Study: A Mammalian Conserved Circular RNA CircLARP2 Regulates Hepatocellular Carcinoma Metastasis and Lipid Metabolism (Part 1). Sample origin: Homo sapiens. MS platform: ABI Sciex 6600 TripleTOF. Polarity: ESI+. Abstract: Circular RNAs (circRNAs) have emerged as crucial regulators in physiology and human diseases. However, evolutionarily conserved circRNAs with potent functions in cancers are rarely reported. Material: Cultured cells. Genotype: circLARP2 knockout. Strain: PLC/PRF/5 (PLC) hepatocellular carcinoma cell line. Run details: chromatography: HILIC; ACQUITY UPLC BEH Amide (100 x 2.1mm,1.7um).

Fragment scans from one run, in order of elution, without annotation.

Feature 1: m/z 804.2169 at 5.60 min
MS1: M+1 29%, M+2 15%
strong (>30%): 498.1054 482.1250 345.0662
medium (5-30%): 635.2012 651.2061 804.2236 651.1559 329.1075 651.1774 192.0108
weak (<5%): 176.0438 440.1167 593.1766 651.2277

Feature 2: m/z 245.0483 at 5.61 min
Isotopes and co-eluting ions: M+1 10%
strong (>30%): 134.0212
weak (<5%): 58.0622 132.0761

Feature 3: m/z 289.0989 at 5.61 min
strong (>30%): 134.0196 176.0344 158.0358 176.0494 176.0568
medium (5-30%): 86.9862 86.9954 134.0098 136.0165 136.0296 177.0333

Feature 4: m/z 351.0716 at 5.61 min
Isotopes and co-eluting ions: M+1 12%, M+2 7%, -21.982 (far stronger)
strong (>30%): 128.9522 176.0400 198.0194 104.9936 134.0196
medium (5-30%): 156.0020 132.0019 135.0137 136.0378 154.0494 155.9897 158.0252 159.0071 186.9873

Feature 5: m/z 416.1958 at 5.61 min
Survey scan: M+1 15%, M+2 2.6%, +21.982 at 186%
strong (>30%): 154.0582 136.0493

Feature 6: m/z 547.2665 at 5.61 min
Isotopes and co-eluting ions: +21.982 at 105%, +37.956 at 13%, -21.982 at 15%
strong (>30%): 154.0547 285.1263
medium (5-30%): 136.0427 128.9522 132.0778 136.0558 176.0344

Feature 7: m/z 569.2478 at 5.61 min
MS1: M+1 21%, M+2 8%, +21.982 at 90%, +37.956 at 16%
strong (>30%): 307.1006 176.0400
medium (5-30%): 329.0999 154.0616 289.0955 398.0803 398.1028 128.9538 287.0658 458.0306 460.1562
weak (<5%): 134.0098 136.0427 176.0605

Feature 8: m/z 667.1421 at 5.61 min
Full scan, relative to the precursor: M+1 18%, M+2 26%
strong (>30%): 345.0688 361.0340 498.1305 192.0108 345.0479 285.1358 329.0820
medium (5-30%): 207.9995 345.0949 514.0787 667.1489 176.0363 287.0587 307.1154

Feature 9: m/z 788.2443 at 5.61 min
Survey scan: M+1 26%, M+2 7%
strong (>30%): 482.1435
medium (5-30%): 788.2401 329.0973 635.1870

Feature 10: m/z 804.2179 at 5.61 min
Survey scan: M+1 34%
strong (>30%): 498.1180 482.1496
medium (5-30%): 635.2012 345.0609 329.0846 651.1631 345.0792 192.0147

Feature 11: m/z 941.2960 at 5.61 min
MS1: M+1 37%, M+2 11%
strong (>30%): 635.2012 941.3002
medium (5-30%): 788.2598 329.0846 482.1435 482.1712

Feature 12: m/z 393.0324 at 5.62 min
strong (>30%): 128.9505
medium (5-30%): 136.0475 154.0580 238.0158 176.0418

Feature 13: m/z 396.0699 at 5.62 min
strong (>30%): 176.0343 134.0195
medium (5-30%): 154.0563 174.0117 285.0383 62.9817 136.0426 149.9814 154.0615 155.9984 307.0857 329.0716

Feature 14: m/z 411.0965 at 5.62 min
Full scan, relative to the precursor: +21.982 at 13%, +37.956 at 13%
strong (>30%): 176.0418
medium (5-30%): 329.0945 128.9553 134.0162 128.9617 158.0357

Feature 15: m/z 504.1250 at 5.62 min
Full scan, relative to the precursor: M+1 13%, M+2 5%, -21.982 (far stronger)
strong (>30%): 393.0271 128.9521 281.9908 329.0894 334.0483 176.0381 136.0492 154.0598 329.1073 351.0800
medium (5-30%): 198.0133 282.0097 287.0799 309.0391

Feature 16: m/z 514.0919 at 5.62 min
strong (>30%): 192.0224 207.9852 345.0607
medium (5-30%): 154.0598 176.0343 176.0492 329.1073 435.0545 136.0426 136.0557 329.0844 345.0999 361.0204 435.0838

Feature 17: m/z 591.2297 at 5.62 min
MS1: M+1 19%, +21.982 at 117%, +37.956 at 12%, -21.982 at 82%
strong (>30%): 329.0996
medium (5-30%): 398.0857 176.0418 287.0799 398.1081 351.0747 134.0178 154.0528 351.0932 356.0740 440.1164 440.1340 444.0874 462.0902

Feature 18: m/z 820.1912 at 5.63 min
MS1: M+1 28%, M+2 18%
strong (>30%): 514.0784 498.1145 651.1806 514.1071 651.1591 498.1396
medium (5-30%): 345.0581 329.0971 361.0338 416.1886 482.1339 482.1493 651.2057 207.9791

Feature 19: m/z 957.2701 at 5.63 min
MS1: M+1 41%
strong (>30%): 651.1663 635.1901
medium (5-30%): 788.2593 804.2310 482.1400 804.1832 345.0529 345.0764 482.1184 329.1022 345.0607 482.1709 498.0894 498.1333

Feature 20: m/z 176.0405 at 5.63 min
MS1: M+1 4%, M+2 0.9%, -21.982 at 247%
strong (>30%): 86.9901 134.0195 62.9817 75.0004

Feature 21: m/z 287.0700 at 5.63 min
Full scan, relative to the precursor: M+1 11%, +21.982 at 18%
strong (>30%): 134.0178 176.0418
medium (5-30%): 136.0475 158.0321 86.9927
weak (<5%): 138.0479

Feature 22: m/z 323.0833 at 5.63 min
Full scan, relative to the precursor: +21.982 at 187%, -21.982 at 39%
strong (>30%): 192.0165
medium (5-30%): 134.0227 149.9934 152.0241 176.0362 199.0211

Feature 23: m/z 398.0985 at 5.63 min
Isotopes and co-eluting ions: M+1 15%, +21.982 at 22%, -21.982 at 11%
strong (>30%): 176.0418
medium (5-30%): 134.0178 158.0374 287.0609

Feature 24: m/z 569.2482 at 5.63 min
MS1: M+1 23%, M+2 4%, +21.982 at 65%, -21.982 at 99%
strong (>30%): 176.0381 307.1054
medium (5-30%): 398.1081 154.0546 289.1025 329.0920 329.1098 345.9540
weak (<5%): 132.0696 263.1302 306.1629 329.0742 457.9911 460.1891

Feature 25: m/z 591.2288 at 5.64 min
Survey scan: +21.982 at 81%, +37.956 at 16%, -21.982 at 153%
strong (>30%): 329.0971
medium (5-30%): 287.0633 398.1025 154.0633 176.0399 351.0774 134.0162 245.0477 356.0660 398.0688 398.1305 462.0902
weak (<5%): 136.0475 327.0304

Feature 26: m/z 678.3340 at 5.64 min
strong (>30%): 285.1285
medium (5-30%): 416.2001 154.0580 498.1114
weak (<5%): 136.0525 329.0971 345.0685 482.1308 498.0894 569.2329 635.1901

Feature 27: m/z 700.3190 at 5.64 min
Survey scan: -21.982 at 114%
strong (>30%): 307.1078 438.1787
medium (5-30%): 176.0436 285.1309 438.1493 438.2111 176.0325 289.1025 591.2543 136.0410 154.0511 329.1022 345.0529 398.0885

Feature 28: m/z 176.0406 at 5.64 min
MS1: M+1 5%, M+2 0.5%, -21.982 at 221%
strong (>30%): 62.9805 86.9914 134.0195 143.0018

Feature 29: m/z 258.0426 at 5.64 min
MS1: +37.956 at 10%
strong (>30%): 134.0211 176.0399
medium (5-30%): 86.9927 158.0286 62.9861 65.0073
weak (<5%): 69.0309 127.9964 143.0051

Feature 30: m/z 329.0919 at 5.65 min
strong (>30%): 176.0399 134.0195
medium (5-30%): 86.9914 158.0303
weak (<5%): 62.9805

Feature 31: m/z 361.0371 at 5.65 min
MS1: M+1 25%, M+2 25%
strong (>30%): 192.0029 207.9892 165.9746 176.0399 192.0204 134.0243 149.9951

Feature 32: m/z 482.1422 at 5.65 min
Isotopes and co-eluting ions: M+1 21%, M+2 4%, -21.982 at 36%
strong (>30%): 329.0843 176.0417
medium (5-30%): 154.0633 134.0178 287.0656
weak (<5%): 136.0475 482.1492

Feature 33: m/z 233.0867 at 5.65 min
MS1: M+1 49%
strong (>30%): 161.0833 162.0836 60.0796 85.0261

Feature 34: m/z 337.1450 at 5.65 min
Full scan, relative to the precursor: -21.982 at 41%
strong (>30%): 125.0250 176.0362 184.0892 176.0511
medium (5-30%): 134.0162 158.0268 226.0385

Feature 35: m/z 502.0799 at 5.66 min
strong (>30%): 279.9768 279.9674 256.0056 292.0199 309.0489 329.0843

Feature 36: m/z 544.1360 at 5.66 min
strong (>30%): 128.9457 134.0243 176.0343 351.0062 351.0194 393.0354 413.2010 415.0255 128.9600 176.0455 176.0548 216.0113 298.0177 351.0589

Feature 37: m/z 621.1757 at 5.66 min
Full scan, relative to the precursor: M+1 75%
strong (>30%): 329.0919 170.0307 176.0380 315.0785 435.0427 468.1330 154.0528 176.0511 184.1025 285.1166 329.0716 439.9866 468.0966 468.1513

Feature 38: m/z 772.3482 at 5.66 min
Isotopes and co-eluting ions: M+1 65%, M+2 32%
strong (>30%): 772.3617 772.3851 772.4281 772.3148

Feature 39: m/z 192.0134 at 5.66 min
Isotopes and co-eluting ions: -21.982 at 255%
strong (>30%): 147.1179

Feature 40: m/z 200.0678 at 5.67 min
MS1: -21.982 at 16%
strong (>30%): 98.9717

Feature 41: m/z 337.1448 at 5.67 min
strong (>30%): 125.0173 184.0970 134.0147 176.0401
medium (5-30%): 86.9915 128.9474 158.0164 166.9792 184.0055

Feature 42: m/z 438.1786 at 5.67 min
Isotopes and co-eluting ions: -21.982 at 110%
strong (>30%): 176.0401
medium (5-30%): 134.0180
weak (<5%): 309.0492

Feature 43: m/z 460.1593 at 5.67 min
strong (>30%): 329.1000 176.0438
medium (5-30%): 134.0196 287.0873 128.9474 287.0612 307.0712 309.0443 311.0609 378.0815

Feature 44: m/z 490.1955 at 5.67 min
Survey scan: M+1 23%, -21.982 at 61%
strong (>30%): 184.0989 176.0475 125.0189 176.0401 128.9458 304.0009 329.1000 329.1153
medium (5-30%): 128.9522 234.9087 335.0176

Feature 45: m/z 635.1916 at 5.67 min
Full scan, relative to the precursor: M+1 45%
strong (>30%): 329.1025 482.1375 329.0847 482.1529
medium (5-30%): 128.9554 154.0565 176.0252 176.0364 351.0172 482.1189 573.1157 635.1907

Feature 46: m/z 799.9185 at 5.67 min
strong (>30%): 799.9178 799.8582 799.9655
medium (5-30%): 800.3789 800.4147

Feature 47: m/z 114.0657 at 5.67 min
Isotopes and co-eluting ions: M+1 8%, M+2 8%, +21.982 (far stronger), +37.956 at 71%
strong (>30%): 44.0503

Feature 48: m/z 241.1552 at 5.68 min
strong (>30%): 241.1590 98.9703 196.1001
medium (5-30%): 58.0611 58.0654 70.0622 84.0740 84.0843 85.0651 128.1047 144.0997

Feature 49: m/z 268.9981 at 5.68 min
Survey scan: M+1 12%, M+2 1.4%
strong (>30%): 104.9893

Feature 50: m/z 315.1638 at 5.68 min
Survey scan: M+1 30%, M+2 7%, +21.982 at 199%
strong (>30%): 125.0189 184.0894
medium (5-30%): 134.0163 176.0345 176.0513 120.0000 128.9538 134.0245 144.9900 162.0176

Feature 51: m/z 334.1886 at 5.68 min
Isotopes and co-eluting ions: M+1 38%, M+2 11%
strong (>30%): 70.0669 134.0147 100.0665 146.0206 176.0401 203.1320 203.1500 289.1195

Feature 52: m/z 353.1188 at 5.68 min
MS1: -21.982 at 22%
strong (>30%): 184.0875 200.0714 104.9922 125.0189 128.9506 134.0196 140.9959 160.0312 192.0109 192.0965 200.0336 200.0535

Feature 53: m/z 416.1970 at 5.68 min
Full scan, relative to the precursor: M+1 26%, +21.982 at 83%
strong (>30%): 154.0582 164.0289 128.9538 136.0460
medium (5-30%): 162.1089 164.0379 176.0364 247.9514 305.0848 119.9954 128.9713 247.9647 291.9651 330.9252

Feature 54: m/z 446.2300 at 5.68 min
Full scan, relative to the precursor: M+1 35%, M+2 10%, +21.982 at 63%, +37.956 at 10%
strong (>30%): 184.0989
medium (5-30%): 125.0189 164.0325 128.9570 176.0326 305.0602 164.0433

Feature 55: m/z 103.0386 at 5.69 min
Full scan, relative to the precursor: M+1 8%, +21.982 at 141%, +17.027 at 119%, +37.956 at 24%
strong (>30%): 44.0485

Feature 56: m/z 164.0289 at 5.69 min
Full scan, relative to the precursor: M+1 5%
strong (>30%): 62.9817
medium (5-30%): 105.0397 43.0156 60.0785 85.0275 87.0360 45.0219 86.0295 102.0924 104.0383 104.0927 105.0498 120.0000
weak (<5%): 44.0186

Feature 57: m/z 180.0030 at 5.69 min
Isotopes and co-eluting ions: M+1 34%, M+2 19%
strong (>30%): 62.9906

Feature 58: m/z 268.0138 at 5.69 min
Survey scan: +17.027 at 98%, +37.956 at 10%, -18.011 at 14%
strong (>30%): 118.9999 141.9770 122.0716 123.0750 128.9522 136.0378

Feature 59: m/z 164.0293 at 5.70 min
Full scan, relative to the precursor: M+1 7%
strong (>30%): 62.9817
medium (5-30%): 60.0829 105.0426 58.0665 87.0321 104.0956 43.0203 57.0303 61.0837 58.0376 59.0407 85.0275 102.0882 104.0397

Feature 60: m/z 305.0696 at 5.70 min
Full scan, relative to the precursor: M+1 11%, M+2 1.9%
strong (>30%): 164.0289 120.0031
medium (5-30%): 62.9795

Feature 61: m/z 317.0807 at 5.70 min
strong (>30%): 134.0212 164.0343 176.0382 62.9806 120.0046
medium (5-30%): 86.9928 120.0154 127.0935 158.0234 169.0995

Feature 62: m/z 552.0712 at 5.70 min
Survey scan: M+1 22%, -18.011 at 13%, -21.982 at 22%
strong (>30%): 349.0295 349.0506 402.0180 402.0378 411.0334 446.0295 162.1142 305.0160 446.0533 446.0829 490.0624 490.0936
medium (5-30%): 128.9522 164.0253

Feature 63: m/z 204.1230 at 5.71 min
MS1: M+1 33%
strong (>30%): 85.0262
medium (5-30%): 118.9923 100.0736 101.0741 60.0785 141.9804
weak (<5%): 57.0293 73.0504 84.0856 84.9615 144.0929 145.0442

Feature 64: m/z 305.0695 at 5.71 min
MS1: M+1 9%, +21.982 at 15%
strong (>30%): 164.0289 120.0015
medium (5-30%): 62.9817

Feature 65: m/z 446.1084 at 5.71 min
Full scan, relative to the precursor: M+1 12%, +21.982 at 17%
strong (>30%): 164.0289
medium (5-30%): 305.0700 120.0015

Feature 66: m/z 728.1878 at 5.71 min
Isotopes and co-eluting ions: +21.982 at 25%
strong (>30%): 446.1157
medium (5-30%): 587.1651 305.0602 609.1285 164.0379

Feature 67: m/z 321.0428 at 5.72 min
strong (>30%): 180.0017 102.0924 103.0402 85.0301 58.0686 59.0720 60.0785
medium (5-30%): 78.9541 85.0224 135.9789 164.0235

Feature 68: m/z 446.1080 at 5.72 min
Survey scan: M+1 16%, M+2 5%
strong (>30%): 164.0271
medium (5-30%): 305.0651 120.0015

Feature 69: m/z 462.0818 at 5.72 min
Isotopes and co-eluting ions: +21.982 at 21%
strong (>30%): 180.0036 164.0307
medium (5-30%): 321.0358 341.0165
weak (<5%): 135.9870 277.0107 305.0651 321.0509 329.9852 330.0081 341.0373 429.0817

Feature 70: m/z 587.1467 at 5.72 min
strong (>30%): 446.1038 305.0700
medium (5-30%): 164.0307 402.0773

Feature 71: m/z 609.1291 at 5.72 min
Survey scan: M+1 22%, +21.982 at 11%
strong (>30%): 424.0665 468.0941 380.0376 433.0378 477.0567 521.1058 565.0905 565.1238 238.9948 283.0161 336.0215 380.0568 477.0352 521.0802

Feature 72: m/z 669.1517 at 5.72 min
strong (>30%): 446.1097
medium (5-30%): 164.0307 587.1481 305.0651 387.0608 609.1181 305.0529 565.0871 565.1172 468.0819 477.0567 528.1353 587.1208 609.1805

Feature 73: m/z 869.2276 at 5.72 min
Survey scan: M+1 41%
strong (>30%): 869.2319 587.1447
medium (5-30%): 728.1840 750.1819 446.1038 587.1957
weak (<5%): 164.0199 164.0271 446.0682 609.1008 706.1325 750.2203 809.2169

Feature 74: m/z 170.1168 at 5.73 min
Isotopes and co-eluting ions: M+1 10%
strong (>30%): 83.0554 55.0517 68.0503 83.0746 84.0792 96.0715 97.0921 124.0890 128.0730 70.0634 72.0785 81.0417 109.0611 109.0758

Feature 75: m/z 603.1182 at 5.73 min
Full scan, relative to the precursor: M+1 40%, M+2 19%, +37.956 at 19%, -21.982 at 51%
strong (>30%): 446.1012 321.0310 462.0759 180.0094 305.0776
medium (5-30%): 164.0237 164.0345 305.0531 484.0373 321.0587 440.0258 444.7251 484.0651 559.0609

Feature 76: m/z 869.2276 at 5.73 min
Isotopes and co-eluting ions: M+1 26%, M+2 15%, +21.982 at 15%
strong (>30%): 587.1656 728.2111 446.1042 750.1632 750.1401 750.1786
medium (5-30%): 750.2055 750.1170 164.0273 179.9943 609.1394 609.1706

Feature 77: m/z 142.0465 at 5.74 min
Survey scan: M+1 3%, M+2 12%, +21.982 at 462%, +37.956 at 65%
strong (>30%): 83.0566

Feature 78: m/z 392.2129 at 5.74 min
strong (>30%): 128.0634 272.1606 126.0550 213.1300
medium (5-30%): 149.0229 150.0247 170.0897 196.1042 213.1115 262.1219

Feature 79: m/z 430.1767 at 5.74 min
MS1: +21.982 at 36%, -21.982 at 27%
strong (>30%): 331.1147 164.0255 227.1008
medium (5-30%): 164.0399 211.1243 226.0580 227.0817 287.1185 298.0765 331.1300

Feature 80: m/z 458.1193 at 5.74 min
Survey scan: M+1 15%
strong (>30%): 164.0327 176.0365 317.0827
medium (5-30%): 317.0652 120.0016 294.9720 294.9840 305.0629 175.1074 273.0584 295.0081 338.9931 339.0112 458.1153

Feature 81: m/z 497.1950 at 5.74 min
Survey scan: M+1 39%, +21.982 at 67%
strong (>30%): 497.2000 408.1955 480.1589
medium (5-30%): 125.0158 165.0312 337.1509 365.1339 408.1728

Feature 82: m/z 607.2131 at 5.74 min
strong (>30%): 325.1228 184.0895 184.1048 164.0273 325.1456 429.0704 429.0762 446.1130
medium (5-30%): 125.0205 314.0697 446.0863 466.1992 607.2126

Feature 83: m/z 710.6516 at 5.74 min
strong (>30%): 446.1160 164.0291 305.0654
medium (5-30%): 490.0723 569.0529 570.0455 631.0967

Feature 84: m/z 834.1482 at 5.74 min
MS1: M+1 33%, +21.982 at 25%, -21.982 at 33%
strong (>30%): 834.1465 772.1601 772.1406 164.0237 552.0623 772.1172
medium (5-30%): 305.0678 446.0982 446.1249 490.0443 490.0692 684.0604 693.1130 728.0974

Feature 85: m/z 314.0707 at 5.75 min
strong (>30%): 173.0291
medium (5-30%): 227.0542

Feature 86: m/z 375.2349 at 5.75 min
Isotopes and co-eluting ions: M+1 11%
strong (>30%): 225.1841 225.1630 270.1890 112.0843 157.1011 183.1489 288.1910 358.1964 358.2177
medium (5-30%): 60.0513 70.0611 112.0903 115.0885 164.0273

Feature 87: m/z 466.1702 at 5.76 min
strong (>30%): 136.0478 184.0895 154.0583 125.0174
medium (5-30%): 335.0847 335.1028 136.0592 164.0327 288.0336 112.0486 129.0640 164.0237 325.1253

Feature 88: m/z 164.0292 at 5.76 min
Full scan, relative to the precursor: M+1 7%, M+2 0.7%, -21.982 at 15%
strong (>30%): 62.9806
medium (5-30%): 104.0943 43.0166 44.0513 58.0623 60.0840 87.0295 102.0868 120.0062

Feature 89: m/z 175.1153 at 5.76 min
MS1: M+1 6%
strong (>30%): 70.0634
weak (<5%): 116.0660 60.0535 112.0754

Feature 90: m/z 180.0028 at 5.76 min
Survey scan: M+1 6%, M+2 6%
strong (>30%): 78.9541

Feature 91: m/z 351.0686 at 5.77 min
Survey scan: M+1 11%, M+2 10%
strong (>30%): 335.0950 104.9908 173.0309 210.0150 335.1053
